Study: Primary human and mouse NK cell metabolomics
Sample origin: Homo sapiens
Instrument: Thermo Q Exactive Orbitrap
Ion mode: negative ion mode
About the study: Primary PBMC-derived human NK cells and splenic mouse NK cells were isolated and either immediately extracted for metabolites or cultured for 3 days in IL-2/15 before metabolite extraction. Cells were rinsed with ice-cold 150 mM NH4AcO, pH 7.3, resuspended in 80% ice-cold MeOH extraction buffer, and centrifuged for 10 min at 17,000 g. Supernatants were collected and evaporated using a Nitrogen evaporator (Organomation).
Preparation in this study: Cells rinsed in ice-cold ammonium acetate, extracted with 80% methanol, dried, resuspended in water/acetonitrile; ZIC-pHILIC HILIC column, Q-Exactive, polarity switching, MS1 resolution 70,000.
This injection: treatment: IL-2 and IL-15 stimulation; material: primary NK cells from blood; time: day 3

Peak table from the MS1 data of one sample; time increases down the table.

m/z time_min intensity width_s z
505.844 15.56 8.0e4 14 -
114.963 15.56 7.8e4 20 -
402.882 15.56 7.4e4 17 -
205.964 15.56 7.3e4 14 -
100.217 15.56 7.0e4 14 -
139.992 15.56 7.0e4 17 -
103.411 15.56 7.0e4 20 -
73.726 15.56 6.9e4 17 -
966.005 15.56 6.8e4 27 -
825.222 15.56 6.6e4 27 -
306.920 15.56 6.1e4 24 -
81.989 15.56 6.0e4 20 -
164.976 15.56 5.6e4 20 -
352.860 15.56 5.0e4 17 -
372.891 15.56 5.0e4 67 -
240.948 15.56 4.9e4 27 -
99.041 15.56 4.9e4 27 -
743.252 15.56 4.8e4 27 -
458.825 15.56 4.0e4 34 -
73.976 15.56 4.0e4 27 -
955.177 15.56 3.8e4 27 -
70.311 15.56 3.8e4 27 -
803.063 15.56 3.7e4 27 -
162.967 15.61 1.4e5 17 -
122.972 15.61 1.2e5 20 -
376.905 15.61 1.2e5 17 -
613.294 15.61 1.0e5 31 -
131.966 15.61 8.8e4 20 -
266.928 15.61 8.3e4 31 -
248.995 15.61 7.7e4 17 -
246.897 15.61 7.6e4 20 -
792.237 15.61 6.8e4 27 -
710.266 15.61 4.9e4 27 -
312.901 15.61 4.7e4 27 -
261.148 15.61 3.9e4 27 -
122.980 15.61 3.0e4 17 -
802.731 15.67 1.3e5 31 -
633.290 15.67 1.1e5 31 -
772.240 15.67 7.7e4 31 2
860.041 15.73 1.4e5 10 -
